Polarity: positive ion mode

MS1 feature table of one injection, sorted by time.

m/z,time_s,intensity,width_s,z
186.954,8,2.9e1,5,-
139.959,10,1.1e1,5,-
135.943,12,1.0e1,8,-
135.941,14,1.1e1,8,-
112.959,17,1.1e1,5,-
186.952,18,2.7e1,5,-
118.942,21,1.0e1,4,-
145.931,21,3.3e1,7,-
258.887,21,1.7e1,6,-
186.953,24,3.2e1,4,-
112.958,25,1.1e1,8,-
107.952,27,1.1e1,3,-
186.956,27,3.5e1,5,-
130.966,30,3.7e1,5,-
117.933,30,2.7e1,33,-
143.960,30,2.5e1,3,-
114.967,31,1.2e1,4,-
143.957,34,2.2e1,4,-
258.880,36,1.0e1,4,-
113.959,38,3.7e1,6,-
145.930,40,3.4e1,9,-
135.943,40,1.5e1,4,-
528.871,42,4.8e1,4,-
612.886,42,4.6e1,3,-
116.982,42,2.5e1,4,-
243.009,42,1.8e1,4,-
308.891,42,1.0e1,4,-
410.915,43,6.7e1,2,-
673.818,43,6.0e1,2,-
270.943,43,5.8e1,3,-
112.967,43,5.7e1,4,-
269.947,43,5.7e1,4,-
411.921,43,4.6e1,2,-
215.914,43,4.6e1,3,-
296.941,43,4.1e1,3,-
129.022,43,3.8e1,5,-
386.904,43,3.8e1,3,-
256.935,43,3.7e1,3,-
496.899,43,3.4e1,3,-
482.844,43,3.0e1,2,-
151.951,43,2.1e1,5,-
481.840,43,2.0e1,3,-
153.945,43,1.4e1,3,-
265.924,43,3.9e1,3,-
441.872,43,3.8e1,4,-
450.904,43,3.0e1,4,-
298.939,43,2.8e1,3,-
244.864,43,2.6e1,3,-
110.677,43,2.2e1,3,-
267.927,43,1.9e1,3,-
310.885,43,1.3e1,3,-
110.314,43,1.0e1,4,-
100.024,44,3.5e1,4,-
232.920,44,2.8e1,4,-
130.013,44,2.0e1,5,-
703.779,44,1.9e1,4,-
157.033,44,1.1e1,3,-
678.691,46,6.2e1,3,-
594.738,46,4.2e1,3,-
1198.425,47,6.0e1,3,1
1157.429,47,5.6e1,3,-
1266.424,47,3.7e1,4,-
1202.416,47,6.5e1,2,-
950.536,47,6.4e1,4,-
1083.473,47,5.8e1,2,-
1005.503,47,5.1e1,2,-
1164.427,47,4.1e1,3,-
1159.455,47,3.5e1,3,-
276.868,48,6.7e1,3,-
1218.410,48,6.0e1,4,-
1031.513,48,6.0e1,3,-
1074.493,48,5.9e1,4,-
1468.293,48,5.9e1,3,-
1006.511,48,5.2e1,3,-
702.632,48,4.8e1,3,-
530.733,48,4.2e1,3,-
1245.377,48,3.7e1,2,-
448.748,48,5.8e1,3,-
1158.422,48,5.1e1,3,-
560.172,51,1.9e1,3,-
203.050,52,3.3e1,5,-
370.062,53,2.0e1,5,-
652.217,56,4.9e1,4,-
109.026,56,2.9e1,2,-
204.079,56,2.8e1,4,-
259.079,56,2.4e1,2,-
525.150,56,5.7e1,2,-
491.175,56,3.4e1,3,-
265.013,56,2.9e1,4,-
383.829,56,1.8e1,4,-
322.080,57,5.9e1,4,-
462.176,57,4.6e1,3,-
397.035,57,4.5e1,4,-
370.073,57,3.4e1,4,-
805.166,57,2.7e1,4,-
275.987,57,6.0e1,3,-
461.193,57,5.5e1,3,-
495.012,58,4.2e1,5,-
185.002,58,2.8e1,4,-
174.889,58,2.2e1,3,-
277.027,59,4.7e1,7,-
603.062,59,1.0e1,5,-
518.992,60,2.2e1,4,-
489.187,60,2.2e1,3,-
275.991,60,4.3e1,8,-
495.007,60,3.6e1,8,-
113.960,60,1.5e1,4,-
530.073,60,1.0e1,4,-
105.110,61,1.5e1,4,-
304.146,61,1.2e1,4,-
258.105,62,1.5e1,4,-
859.124,62,1.5e1,3,-
145.046,64,1.3e1,6,-
486.022,64,1.2e1,4,-
396.035,64,3.5e1,4,-
115.040,65,1.3e1,7,-
189.034,65,1.1e1,5,-
158.961,66,1.2e1,5,-
130.047,68,4.1e1,11,-
277.928,68,1.1e1,2,-
141.958,69,4.2e1,10,-
169.006,69,2.3e1,4,-
157.008,69,1.3e1,5,-
139.024,70,1.2e1,6,-
263.014,71,4.0e1,3,-
130.051,71,2.3e1,6,-
276.116,73,4.3e1,3,-
114.966,74,1.1e1,6,-
148.059,74,3.8e1,11,-
128.946,75,2.8e1,9,-
143.956,77,1.4e1,6,-
460.182,77,1.3e1,5,-
139.040,78,1.3e1,4,-
158.959,79,3.2e1,16,-
112.048,79,2.0e1,2,-
364.063,80,6.3e1,3,-
161.087,80,5.1e1,3,-
136.058,80,2.9e1,5,-
169.008,80,1.3e1,4,-
124.037,80,3.1e1,3,-
396.016,81,1.1e1,4,-
114.963,81,1.0e1,4,-
128.950,83,2.6e1,7,-
191.014,83,1.9e1,2,-
104.106,84,2.8e1,3,-
175.026,84,1.8e1,3,-
465.969,84,1.1e1,3,-
191.017,85,2.1e1,2,-
123.053,85,1.9e1,4,-
133.030,85,4.8e1,5,-
419.960,86,4.7e1,4,-
104.050,86,1.7e1,7,-
407.999,86,1.1e1,4,-
222.053,87,1.7e1,4,-
381.078,88,1.4e1,4,-
130.965,89,2.3e1,8,-
141.015,89,2.9e1,7,-
143.033,89,2.5e1,7,-
125.024,89,2.0e1,6,-
405.970,90,3.6e1,3,-
113.022,90,3.4e1,8,-
230.987,90,2.8e1,3,-
364.068,90,1.0e1,5,-
440.985,90,5.2e1,5,-
394.985,90,3.3e1,4,-
222.060,90,3.2e1,5,-
175.021,90,2.7e1,14,-
395.974,90,1.6e1,3,-
123.003,91,1.2e1,5,-
694.919,91,1.1e1,3,-
439.973,91,3.1e1,3,-
125.020,91,2.6e1,6,-
446.975,91,1.2e1,3,-
157.010,92,4.6e1,8,-
147.029,92,2.6e1,6,-
185.008,92,2.0e1,4,-
365.969,92,1.2e1,4,-
111.005,93,5.6e1,6,-
215.012,93,3.8e1,4,-
128.953,93,1.8e1,9,-
452.990,93,1.4e1,5,-
148.056,93,1.4e1,3,-
201.953,94,3.9e1,8,-
409.011,94,2.7e1,6,-
289.969,94,1.3e1,6,-
287.970,94,3.2e1,6,-
246.950,94,1.1e1,4,-
166.055,95,1.1e1,4,-
114.969,95,1.3e1,7,-
337.085,96,3.4e1,3,-
229.151,97,1.8e1,9,-
406.140,97,1.4e1,5,-
130.966,98,2.7e1,5,-
348.057,98,1.4e1,4,-
145.930,98,1.2e1,6,-
338.087,99,1.3e1,6,-
337.579,99,1.5e1,5,-
228.968,100,2.6e1,5,-
130.046,101,3.0e1,5,-
337.085,101,4.8e1,5,-
